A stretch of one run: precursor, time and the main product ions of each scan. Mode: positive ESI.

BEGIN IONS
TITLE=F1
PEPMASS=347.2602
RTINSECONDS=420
109.1049 14
119.0199 14
120.9540 14
123.1198 18
149.1337 15
151.0949 80
161.0977 14
163.0733 15
165.0783 15
172.1353 14
188.1494 15
195.1131 16
267.1678 25
285.1714 24
305.1757 19
331.2587 15
345.1980 15
345.2379 100
END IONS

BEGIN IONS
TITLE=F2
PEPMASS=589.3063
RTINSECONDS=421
142.9372 5
153.0257 6
201.1474 5
298.1273 5
317.1818 6
319.1538 6
337.1033 6
338.1075 5
371.3053 8
397.2885 6
469.3433 10
485.3454 6
509.3433 10
510.4277 5
546.3524 17
551.3533 8
569.3798 5
589.2988 100
END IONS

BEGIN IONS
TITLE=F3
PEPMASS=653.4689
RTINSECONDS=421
102.0686 14
133.0868 14
155.1002 9
177.1119 15
311.2577 17
311.2925 25
312.2974 13
337.1056 100
338.1086 19
361.9738 11
365.1300 22
366.1332 11
377.2091 10
405.4479 9
584.6561 9
639.9961 9
644.9423 10
653.4630 83
END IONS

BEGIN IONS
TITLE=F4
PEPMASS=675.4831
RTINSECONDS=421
93.1008 8
131.0701 9
143.0844 8
149.0609 8
159.1177 8
240.1071 8
311.2147 8
337.1049 62
359.2185 8
365.1354 100
366.1440 16
396.7270 8
405.2998 8
512.2968 13
575.4068 13
595.2814 8
672.0123 9
673.4382 13
END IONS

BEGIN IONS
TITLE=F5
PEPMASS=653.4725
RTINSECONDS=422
166.0849 7
192.1250 7
215.1068 7
308.8654 7
311.2940 10
336.9796 7
337.1047 100
338.1046 22
343.6519 6
365.1333 27
366.1340 7
474.6608 6
570.4551 8
575.4200 8
576.4105 8
650.3018 9
651.2628 7
651.4241 10
END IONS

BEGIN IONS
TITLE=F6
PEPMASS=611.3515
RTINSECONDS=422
131.0678 17
133.0883 17
164.0794 15
177.1120 32
221.1394 16
265.1640 17
296.1941 15
329.3019 13
355.2328 15
395.3671 40
396.3628 18
531.3873 100
532.3920 45
534.4014 14
600.9235 31
601.4269 38
603.3908 21
609.4323 28
END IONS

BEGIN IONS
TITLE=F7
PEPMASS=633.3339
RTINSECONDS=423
133.0865 34
141.1138 22
177.1155 46
239.0867 31
256.1724 23
258.2014 33
283.1204 22
287.1600 42
301.8467 21
311.2898 29
410.3109 22
513.3764 33
514.3784 23
553.3716 28
629.2200 42
630.2388 100
631.2402 41
631.4258 28
END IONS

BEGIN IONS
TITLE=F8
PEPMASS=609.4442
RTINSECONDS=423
102.0663 9
133.0855 15
163.0745 40
164.0780 13
199.1192 14
355.2787 10
391.2212 10
395.3681 41
396.3690 20
451.8642 8
526.4300 15
527.4345 12
531.3860 88
532.3944 19
533.3929 10
600.9165 9
601.4200 20
609.4352 100
END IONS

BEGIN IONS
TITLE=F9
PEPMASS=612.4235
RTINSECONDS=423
133.0829 26
247.2459 16
255.2138 18
311.2548 17
311.2922 16
333.1859 16
395.3662 61
396.3714 44
504.5135 15
531.3870 82
532.3870 32
533.3952 21
600.9173 22
601.9219 14
609.4295 100
609.9388 55
610.4434 45
612.4155 90
END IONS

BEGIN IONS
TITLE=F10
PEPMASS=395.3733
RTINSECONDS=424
107.0838 29
109.1022 35
116.0608 28
117.0678 24
119.0846 24
133.0995 100
135.1179 24
145.1004 57
157.0999 32
159.1163 44
183.2101 29
195.1231 98
196.1283 30
213.1653 35
241.1940 24
255.2111 41
377.3257 63
379.3431 25
END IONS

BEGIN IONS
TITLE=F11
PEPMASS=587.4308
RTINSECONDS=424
128.1476 5
133.0857 13
177.1107 7
234.1456 6
278.2881 5
328.2655 7
333.1842 7
386.2541 6
413.2928 9
435.8580 6
470.3386 5
503.8661 6
509.4092 10
578.9083 9
579.4095 9
579.9051 7
581.8922 6
587.4237 100
END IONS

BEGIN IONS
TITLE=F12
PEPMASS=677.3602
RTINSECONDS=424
149.0584 10
237.0713 12
256.2815 9
269.2181 9
309.1328 9
337.1073 69
338.1073 17
365.1347 89
366.1415 36
503.3307 10
557.4012 16
558.4016 17
576.4274 12
642.4532 9
654.3415 9
674.5249 11
675.4059 9
677.3520 100
END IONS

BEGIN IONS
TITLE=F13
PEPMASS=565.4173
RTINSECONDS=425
95.0467 4
133.0866 13
146.0105 5
177.1137 7
178.1534 4
203.1035 5
329.3200 5
361.2251 5
531.2800 5
548.9012 6
556.8965 28
557.3960 24
557.9099 7
559.3682 11
559.8768 6
560.8824 5
563.1168 5
565.4114 100
END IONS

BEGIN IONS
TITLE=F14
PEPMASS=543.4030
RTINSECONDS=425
133.0853 24
152.0569 11
163.1180 11
241.2577 11
309.1939 11
333.1894 23
437.2831 11
481.2448 13
485.3075 12
494.8350 15
500.9959 18
509.9904 12
519.0090 12
534.8849 100
535.3857 40
535.8823 20
537.3573 33
537.8680 17
END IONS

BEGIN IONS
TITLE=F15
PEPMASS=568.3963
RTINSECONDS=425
98.1047 10
133.0888 14
134.0949 11
221.1297 10
266.1601 9
311.2552 10
311.2918 10
428.2573 10
461.2708 9
488.0886 10
535.3831 10
556.8963 27
557.3970 38
559.8760 12
565.4087 100
565.9103 91
566.4132 59
566.4814 10
END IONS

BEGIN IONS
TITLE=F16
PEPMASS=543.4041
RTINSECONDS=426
89.0591 5
102.0637 6
117.0911 9
133.0850 28
177.1095 7
211.1098 5
221.1403 5
289.1658 7
392.7527 5
506.3553 5
534.8828 53
535.3857 24
535.8863 10
537.3575 10
537.8569 12
540.3867 6
541.4376 6
543.3973 100
END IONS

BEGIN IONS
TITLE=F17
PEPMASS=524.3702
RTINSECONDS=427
133.0874 12
193.1544 9
285.2857 8
295.6913 8
347.1664 8
352.2531 10
417.2332 9
491.3581 9
512.8729 82
513.3723 39
513.8757 20
515.3525 42
515.8474 31
516.3461 9
521.3878 90
521.8859 100
522.3854 35
524.3642 91
END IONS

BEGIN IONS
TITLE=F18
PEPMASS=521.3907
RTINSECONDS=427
124.0793 3
133.0867 5
177.1129 3
221.1445 4
241.2577 3
329.3070 4
406.7502 3
414.7672 3
504.3617 3
512.8701 41
513.3704 16
513.8707 6
514.3813 3
515.3491 12
515.8489 9
516.3503 4
519.3374 3
521.3837 100
END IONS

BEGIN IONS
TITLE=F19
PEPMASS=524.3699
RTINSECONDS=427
133.0858 11
177.1131 9
276.1523 11
317.7025 9
377.2178 9
385.2582 10
415.2558 13
509.3764 17
512.8688 37
513.3707 58
513.8694 30
515.3468 21
515.8514 14
516.3530 10
521.3828 100
521.8848 79
522.3886 36
524.3621 92
END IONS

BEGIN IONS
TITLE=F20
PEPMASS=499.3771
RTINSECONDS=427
133.0852 9
146.0922 5
177.1100 7
285.2867 5
333.1965 5
392.7497 10
395.2232 7
439.2062 7
481.3419 6
482.3575 8
490.8555 100
491.3584 57
491.8611 15
493.3369 36
493.8340 9
494.3346 7
497.3572 15
499.3712 95
END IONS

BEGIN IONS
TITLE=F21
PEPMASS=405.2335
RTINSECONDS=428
163.1054 5
167.0755 6
253.2221 6
279.2841 6
311.1831 7
320.3022 6
325.2699 100
326.1362 7
326.1613 6
326.2760 23
337.1038 6
338.1012 6
365.1349 10
384.2481 8
387.2943 6
402.2870 6
403.2847 8
403.6961 7
END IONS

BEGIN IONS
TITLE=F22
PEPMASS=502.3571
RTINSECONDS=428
133.0862 28
254.1501 14
285.2778 14
359.2448 13
371.7999 11
384.2352 11
395.2254 12
421.1868 15
465.3326 12
490.8567 95
491.3595 84
491.8649 15
493.3381 92
493.8400 31
494.3445 17
499.3698 100
499.8730 88
500.3729 37
END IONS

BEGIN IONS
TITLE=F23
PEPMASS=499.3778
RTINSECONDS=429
199.1248 7
232.1387 7
265.2622 7
273.6944 7
334.9860 7
482.3830 10
484.3908 7
490.8028 7
490.8569 50
491.3564 42
491.8621 16
492.3546 9
493.3392 30
493.3876 7
493.8290 18
497.3575 23
497.8364 7
499.3750 100
END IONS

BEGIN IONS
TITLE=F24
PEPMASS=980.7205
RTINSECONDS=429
133.0871 9
169.0992 7
177.1145 7
221.1327 8
239.1436 7
285.2807 7
311.2497 7
349.2664 8
373.3350 7
418.2026 7
427.2108 13
427.2580 8
444.3635 7
483.1765 7
597.4276 7
685.0750 9
963.6804 9
980.7075 100
END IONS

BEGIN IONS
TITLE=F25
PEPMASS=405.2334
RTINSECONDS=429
95.0874 6
97.0382 6
101.0592 8
114.1338 9
177.1595 6
179.1793 7
185.1504 7
247.1990 7
251.1853 8
253.2221 6
282.1325 6
325.2718 100
326.2756 26
326.3086 6
327.2676 7
337.2060 7
359.2173 6
365.1234 8
END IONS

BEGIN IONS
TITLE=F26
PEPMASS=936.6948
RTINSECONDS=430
133.0864 6
159.1102 4
165.0692 6
193.1019 4
204.0909 4
221.1386 4
237.0726 4
245.1244 4
251.1570 5
265.1589 4
397.2737 4
427.2043 7
506.3598 4
685.0699 5
826.1238 4
919.6440 8
935.1460 4
936.6846 100
END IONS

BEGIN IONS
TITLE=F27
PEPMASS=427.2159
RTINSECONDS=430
102.0913 78
129.0607 100
159.1052 93
172.0989 74
176.8342 74
208.1388 81
257.2406 93
263.2421 78
301.1576 81
326.2691 81
328.2727 78
333.2850 85
345.2277 74
367.1218 74
384.2208 85
389.3397 81
393.3273 78
425.3490 100
END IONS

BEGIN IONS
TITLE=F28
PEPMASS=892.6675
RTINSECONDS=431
133.0831 4
167.1063 4
177.1129 3
285.2753 3
311.2883 3
434.2778 2
451.2938 2
479.3292 2
481.8007 2
529.3173 3
565.3177 2
681.0422 2
835.1265 2
875.6265 5
876.6243 4
877.5985 3
881.4986 2
892.6569 100
END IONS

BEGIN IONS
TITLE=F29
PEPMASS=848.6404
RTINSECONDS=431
133.0848 3
161.0624 1
177.1107 4
218.0946 2
225.1723 1
285.2751 2
293.1714 2
467.3548 1
507.3132 2
562.1404 1
635.3629 3
654.2905 1
808.0016 3
831.6012 10
832.5968 3
833.6066 2
845.4075 1
848.6282 100
END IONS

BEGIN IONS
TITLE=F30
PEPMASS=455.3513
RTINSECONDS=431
133.0844 22
199.1472 12
221.1356 20
243.1453 12
285.2693 15
295.6878 12
325.2849 20
348.7169 28
351.1982 18
413.2807 13
438.3218 16
438.8132 18
439.3512 15
446.8329 81
447.3317 100
449.3047 59
449.8070 33
453.3195 13
END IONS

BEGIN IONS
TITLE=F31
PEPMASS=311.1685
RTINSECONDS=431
105.0724 8
107.0530 8
109.0634 15
112.9156 8
118.0770 10
127.0762 8
134.0737 8
135.0457 28
146.0759 17
148.0333 8
161.0600 12
161.0954 25
162.0675 22
177.0532 8
180.0724 10
233.2306 8
295.8725 8
311.1643 100
END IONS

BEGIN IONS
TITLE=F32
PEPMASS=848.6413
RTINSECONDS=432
117.0924 2
133.0864 1
161.0607 1
203.0511 1
265.1639 1
285.2854 3
309.1905 1
311.1863 1
397.2399 2
398.2465 1
567.3757 1
569.3726 1
596.4388 1
807.9925 1
831.6017 9
832.6093 4
833.6154 2
848.6298 100
END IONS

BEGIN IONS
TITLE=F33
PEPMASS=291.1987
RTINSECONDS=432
117.0690 8
118.0409 30
133.0649 34
134.0690 8
135.0562 10
147.1273 10
158.1133 8
161.0590 100
162.0677 19
163.0671 9
179.0714 74
180.0719 8
183.0028 8
186.1364 11
193.1211 11
198.1102 11
263.0773 8
289.1625 8
END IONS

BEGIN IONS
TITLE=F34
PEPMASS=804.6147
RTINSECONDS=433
117.0898 12
133.0854 25
177.1119 30
265.1744 17
285.2816 18
293.1791 100
294.1827 20
311.1872 78
312.1896 39
329.1997 18
547.4078 74
548.4099 39
549.4137 17
551.3894 11
591.3674 16
787.5830 68
788.5802 37
789.5868 20
END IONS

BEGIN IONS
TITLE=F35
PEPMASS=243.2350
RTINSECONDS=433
95.0852 8
109.1007 9
111.1162 8
115.0533 10
117.0927 9
123.1176 15
131.0563 8
131.1082 9
139.1163 8
143.0843 9
151.1510 8
153.1269 14
154.1294 8
173.1543 16
205.1954 8
207.2122 17
223.2077 9
243.2316 100
END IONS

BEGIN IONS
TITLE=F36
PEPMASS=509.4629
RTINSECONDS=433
115.0708 10
129.0916 14
135.1165 11
145.1108 9
149.1324 17
153.1270 10
157.1190 17
167.1382 12
185.1516 12
195.1716 9
219.2119 35
237.2206 100
238.2245 28
255.2301 90
256.2364 16
257.2469 10
473.4247 10
507.3291 12
END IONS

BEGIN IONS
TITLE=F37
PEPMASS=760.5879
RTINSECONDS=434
133.0854 3
175.0915 1
177.1125 3
221.1380 3
265.1563 2
285.2796 2
329.3033 2
353.2158 2
417.3491 1
483.3355 2
496.6613 1
547.3260 3
567.4614 1
743.5515 10
744.5550 5
745.5480 1
757.5064 1
760.5768 100
END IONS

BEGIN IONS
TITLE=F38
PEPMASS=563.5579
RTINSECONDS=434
108.0875 3
150.0091 3
151.9907 3
156.1346 3
188.0212 3
265.2505 6
266.2585 4
279.2332 6
282.2786 100
283.2811 21
284.2846 11
308.1394 4
309.1519 5
313.1818 3
326.1486 5
334.2585 3
363.2231 4
561.4995 3
END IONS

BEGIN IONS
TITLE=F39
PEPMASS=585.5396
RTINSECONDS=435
109.0634 4
130.0998 4
133.0845 4
232.2266 4
252.2168 4
301.2114 10
302.2241 4
304.2599 100
305.2619 16
312.1941 4
327.2251 5
333.2268 4
344.2506 4
347.2292 4
371.2299 5
389.3082 4
411.3651 4
531.3641 4
END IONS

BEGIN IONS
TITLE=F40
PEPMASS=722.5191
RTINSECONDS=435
146.1162 2
149.0560 3
167.9505 2
265.1618 2
307.2042 3
337.1004 4
365.1263 4
375.2161 5
381.1051 3
545.4283 2
702.5398 3
718.4918 4
718.5563 5
719.4819 3
719.5563 11
720.2337 3
720.5330 3
722.5115 100
END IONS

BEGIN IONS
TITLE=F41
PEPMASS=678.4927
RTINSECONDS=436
177.1152 5
177.1912 3
265.1521 3
283.2591 4
337.1030 20
338.1050 5
365.1336 40
366.1400 6
385.2425 3
396.1884 3
658.5068 4
674.5288 10
675.4694 3
675.5287 7
676.4623 3
676.5366 6
676.9409 5
678.4830 100
END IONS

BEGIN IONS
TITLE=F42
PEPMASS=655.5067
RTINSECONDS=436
117.0889 14
133.0868 44
177.1113 19
197.2236 13
198.2307 12
221.1397 26
241.2515 29
265.1682 12
269.2467 54
270.2513 13
285.2803 13
309.1916 16
329.3028 32
337.1024 53
353.2149 12
459.2766 29
639.4647 15
655.4979 100
END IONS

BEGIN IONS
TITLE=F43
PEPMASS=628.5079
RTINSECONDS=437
117.0906 5
127.1501 7
133.0854 10
177.1126 16
197.2247 8
221.1384 6
265.1632 5
285.2771 15
286.2803 5
309.1857 7
329.3072 18
353.2097 7
371.2206 5
386.7739 5
415.2546 15
611.4697 100
612.4726 25
613.4775 7
END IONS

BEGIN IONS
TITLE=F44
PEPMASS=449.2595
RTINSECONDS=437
121.0984 4
153.0565 3
161.0952 4
211.1387 4
239.1433 3
301.2873 3
304.3114 4
325.1601 4
364.3419 3
365.1356 6
369.1475 3
369.2970 100
370.2994 22
371.3040 5
402.3069 4
415.3407 5
417.3572 4
447.3073 8
END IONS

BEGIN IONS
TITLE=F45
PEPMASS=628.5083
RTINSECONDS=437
133.0853 8
175.0954 1
177.1125 5
197.2237 2
221.1382 2
265.1638 2
285.2777 5
309.1896 1
329.3055 4
330.3047 2
373.3284 2
397.2422 2
415.2549 6
416.2553 2
611.4712 29
612.4724 11
613.4811 3
628.4991 100
END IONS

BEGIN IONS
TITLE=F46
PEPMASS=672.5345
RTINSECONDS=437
124.0748 2
133.0862 7
177.1117 6
221.1377 3
225.0500 3
283.2597 3
284.2683 3
285.2768 3
309.1899 2
329.3031 6
330.3068 3
345.2428 3
349.2737 2
479.4119 2
655.5032 29
656.5035 11
657.5040 3
672.5254 100
END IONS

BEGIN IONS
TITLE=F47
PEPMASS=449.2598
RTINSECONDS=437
105.0313 4
123.9331 4
131.0860 4
141.1171 5
143.1066 5
165.0921 4
191.1808 4
207.1732 5
239.1505 4
259.2056 4
281.2281 4
331.2226 4
369.2967 100
370.3002 19
371.3039 5
433.2105 5
447.3161 6
449.2550 14
END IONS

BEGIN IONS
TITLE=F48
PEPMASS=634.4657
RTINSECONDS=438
121.1093 3
133.0876 3
177.1107 4
197.1264 3
241.2484 3
251.7876 3
352.2061 4
365.1310 7
416.2693 3
573.5167 3
614.4786 5
631.5084 6
631.7379 3
631.9528 3
632.4250 3
632.4761 4
632.5182 3
634.4579 100
END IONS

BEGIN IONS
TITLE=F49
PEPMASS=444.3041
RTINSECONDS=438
95.0855 5
100.9733 6
133.0862 9
143.0844 4
151.0976 14
198.1103 4
225.0738 5
252.2737 4
288.2067 5
347.3156 100
348.3195 21
349.1836 4
349.3244 8
356.2988 4
369.2889 6
378.3501 4
409.3474 5
441.3618 8
END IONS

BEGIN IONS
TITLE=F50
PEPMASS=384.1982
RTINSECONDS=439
99.0464 2
123.9995 2
176.9909 2
192.0010 2
206.0871 2
228.0887 2
229.1582 2
235.0792 2
237.1828 2
250.0899 2
251.0877 3
272.0674 19
273.0690 5
283.3496 3
290.2526 2
299.1569 2
302.1497 2
384.1933 100
END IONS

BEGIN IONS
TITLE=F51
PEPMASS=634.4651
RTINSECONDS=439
97.1107 48
138.1309 52
159.1127 52
188.1031 52
232.0678 48
254.1381 54
257.2310 50
271.2808 48
283.2689 100
284.2642 62
317.7061 54
327.2503 56
331.1720 90
361.6977 48
458.3076 52
622.4299 58
631.4195 52
632.4116 78
END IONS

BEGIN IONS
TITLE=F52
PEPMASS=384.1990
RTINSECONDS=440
177.0669 8
204.0796 6
206.0907 7
228.0755 9
229.0786 7
233.0786 7
234.0860 10
250.0874 8
251.0886 22
252.0925 28
253.0915 12
272.0182 5
272.0681 100
273.0720 21
274.0726 6
275.1474 10
345.1833 6
367.3504 6
END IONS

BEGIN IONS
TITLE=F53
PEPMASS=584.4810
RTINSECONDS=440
133.0850 14
161.1129 4
177.1113 9
197.2308 4
221.1369 6
265.1642 3
283.2599 3
285.2799 9
296.2455 3
321.2316 4
329.3025 5
371.2278 17
372.2348 5
501.3851 4
567.4462 74
568.4453 18
569.4538 8
584.4725 100
END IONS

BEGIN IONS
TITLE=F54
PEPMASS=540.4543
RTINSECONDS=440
133.0851 13
177.1116 13
197.2248 3
221.1375 5
241.2518 4
265.1656 4
285.2783 13
286.2807 4
327.2012 19
328.2055 2
329.3033 9
330.3095 2
435.3638 3
479.3918 3
523.4204 100
524.4236 28
525.4239 6
540.4469 71
END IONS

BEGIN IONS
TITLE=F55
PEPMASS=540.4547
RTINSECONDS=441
133.0859 16
177.1124 13
197.2262 5
221.1384 9
241.2492 2
265.1629 4
285.2794 11
286.2813 2
327.2006 18
328.2065 4
329.3047 8
330.3080 2
435.3640 2
523.4202 100
524.4250 34
525.4247 7
END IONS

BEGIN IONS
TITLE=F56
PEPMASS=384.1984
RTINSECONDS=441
110.1104 25
110.9717 24
127.9946 23
141.0911 24
156.9729 24
158.9948 26
159.9691 24
200.0349 23
232.0539 25
251.0908 34
259.0712 24
261.1107 26
272.0692 100
273.0685 30
299.1822 26
319.1524 39
368.2846 24
381.3186 25
END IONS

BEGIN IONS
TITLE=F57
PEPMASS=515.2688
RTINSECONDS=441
131.0063 3
142.9383 9
154.9392 3
187.1335 3
239.1067 4
243.2073 3
245.1368 3
329.2064 4
337.2096 3
347.2643 3
390.2896 3
397.2708 11
398.2809 5
435.2853 4
454.3147 3
455.3149 5
513.3541 18
515.2614 100
END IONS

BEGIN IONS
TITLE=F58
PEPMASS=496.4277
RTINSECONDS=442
133.0858 12
134.0891 3
177.1120 13
221.1371 5
241.2540 3
265.1665 3
283.1757 20
284.1776 3
285.2775 9
329.3050 4
413.3227 11
414.3285 4
435.3702 4
479.3944 100
480.3963 25
481.3982 7
496.4203 24
END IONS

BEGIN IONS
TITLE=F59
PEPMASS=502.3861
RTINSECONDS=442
112.0868 3
141.1142 5
168.0561 3
179.1074 3
251.1837 3
263.2387 3
286.2823 3
301.2182 3
315.1719 3
326.0535 3
327.1913 3
351.7269 3
408.9184 3
436.1651 3
482.4031 6
499.2480 3
499.3749 4
502.3795 100
END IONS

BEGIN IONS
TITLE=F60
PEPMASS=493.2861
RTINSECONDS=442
133.0858 13
142.0871 4
177.1103 13
181.0927 4
197.2225 5
239.1497 5
241.2567 5
283.1748 31
285.2786 13
329.3002 8
391.3441 6
395.4130 4
413.3225 66
414.3235 24
435.3654 6
436.3728 4
479.3927 100
480.3954 17
END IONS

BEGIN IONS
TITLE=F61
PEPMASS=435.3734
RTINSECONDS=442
92.9876 10
125.1335 18
133.0870 50
134.0857 10
147.0840 10
177.1106 22
195.1243 11
197.2240 13
221.1368 14
239.1475 57
240.1593 15
241.2514 15
247.1690 16
262.2686 10
269.2474 13
391.3390 16
397.1625 11
435.3670 100
END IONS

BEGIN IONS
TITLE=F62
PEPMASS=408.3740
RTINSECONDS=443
107.0691 3
111.1155 2
133.0851 13
134.0892 3
141.1619 3
151.0964 3
177.1102 13
178.1161 4
195.1227 37
196.1278 2
197.2275 3
241.2531 4
285.2716 4
286.2833 2
329.3012 3
391.3406 100
392.3448 45
393.3464 6
END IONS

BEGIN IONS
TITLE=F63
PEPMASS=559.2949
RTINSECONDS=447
142.9422 8
177.0510 3
183.1159 3
189.0451 3
218.1064 3
222.1450 3
229.0722 3
240.0823 3
261.1302 3
303.2319 3
321.2814 4
343.2207 4
369.6558 3
377.0208 3
392.3074 5
439.3446 6
455.3271 3
559.2879 100
END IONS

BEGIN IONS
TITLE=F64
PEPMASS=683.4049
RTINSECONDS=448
110.1104 5
133.0832 6
162.1240 5
199.1219 5
256.2210 6
295.2630 10
311.1900 6
326.2115 5
337.1016 10
338.1125 16
350.1662 6
365.1354 17
366.1360 19
367.1443 7
663.4622 6
681.4041 6
681.4446 8
683.3957 100
END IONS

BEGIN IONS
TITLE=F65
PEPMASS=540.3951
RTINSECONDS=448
95.0835 14
107.0837 15
188.1548 8
210.0047 8
211.1298 8
228.1268 8
251.2357 12
251.2735 8
252.2369 12
307.1902 10
356.2312 8
359.3115 9
457.3479 100
458.3521 51
459.3471 16
477.3026 8
498.4798 9
537.6022 8
END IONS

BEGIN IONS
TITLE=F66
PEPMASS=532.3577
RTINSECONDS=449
162.9098 4
175.1301 5
177.1092 6
194.9909 4
239.1479 11
240.1521 4
311.1760 4
324.2106 5
435.3659 100
436.3703 28
437.3770 6
452.3938 59
453.4000 8
457.3567 7
461.2621 5
478.2065 4
493.3344 6
529.3387 13
END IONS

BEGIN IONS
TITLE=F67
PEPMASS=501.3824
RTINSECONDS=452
133.1008 53
173.1352 45
175.1090 45
188.1493 39
193.1184 39
200.1557 32
212.1018 35
215.1027 38
265.2523 33
275.2050 35
309.2781 58
371.2630 39
402.2509 35
428.4752 39
481.3678 33
483.3286 41
498.3718 47
499.3764 100
END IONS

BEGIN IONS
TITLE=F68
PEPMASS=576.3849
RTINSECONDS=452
181.0927 8
189.0997 9
243.1452 9
261.1127 9
307.1971 29
314.6581 8
325.2014 35
337.1113 8
338.1158 10
479.3930 61
480.3985 27
481.4004 11
496.4214 100
497.4234 52
501.3749 24
503.4330 10
541.4030 9
576.3800 10
END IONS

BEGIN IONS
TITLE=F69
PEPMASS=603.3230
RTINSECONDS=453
133.0858 48
142.9379 52
151.0313 38
195.0554 30
239.0845 68
265.1034 32
287.1578 29
345.2190 28
347.2539 27
435.3127 30
479.3309 31
483.3634 100
484.3718 39
499.3538 50
523.3557 52
523.4204 70
524.4206 28
525.4506 28
END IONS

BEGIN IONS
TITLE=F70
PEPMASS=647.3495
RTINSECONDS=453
142.9386 2
195.0603 4
237.0643 2
239.0859 5
265.1015 3
283.1100 3
309.1318 2
311.1646 2
337.1047 5
347.2559 2
365.1570 2
527.3926 21
528.3978 6
529.3978 3
567.3839 5
568.3840 2
645.4409 3
647.3409 100
END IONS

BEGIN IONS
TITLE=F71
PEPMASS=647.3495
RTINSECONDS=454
142.9379 4
177.1078 2
221.1356 2
237.0693 2
239.0860 3
243.1191 2
265.0988 2
309.1215 2
337.1039 7
479.3237 2
483.3674 3
527.3918 12
528.3919 6
529.4067 3
543.3878 4
564.3632 2
607.4261 2
647.3417 100
END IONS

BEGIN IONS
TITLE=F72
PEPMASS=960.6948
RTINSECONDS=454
99.0405 6
119.0937 8
133.0832 9
151.1022 6
235.1568 7
309.2778 100
310.2836 14
311.2822 9
315.1875 6
353.2240 6
364.8963 6
424.2465 6
485.2439 6
502.3586 6
506.3955 7
646.4279 7
944.6292 10
945.6327 7
END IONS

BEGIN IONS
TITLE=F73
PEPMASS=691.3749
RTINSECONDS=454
142.9410 4
177.1150 4
239.0856 5
265.1008 3
347.2572 3
365.1365 13
366.1411 4
567.3942 3
571.4185 28
572.4179 9
573.4260 4
590.4276 6
680.9759 6
681.9833 3
683.4587 6
689.4299 3
689.4896 10
691.3669 100
END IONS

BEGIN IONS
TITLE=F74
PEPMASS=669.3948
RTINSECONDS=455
95.0855 3
107.0564 4
123.0470 4
157.0825 4
221.1380 7
265.1585 4
283.1253 4
283.2622 48
284.2707 16
347.2543 8
546.3884 6
585.5458 4
589.4277 100
590.4295 35
591.4285 16
592.4440 6
653.4803 12
654.4857 8
END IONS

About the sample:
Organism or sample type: Homo sapiens
Acquired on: maXis
Material: skin swab
Title: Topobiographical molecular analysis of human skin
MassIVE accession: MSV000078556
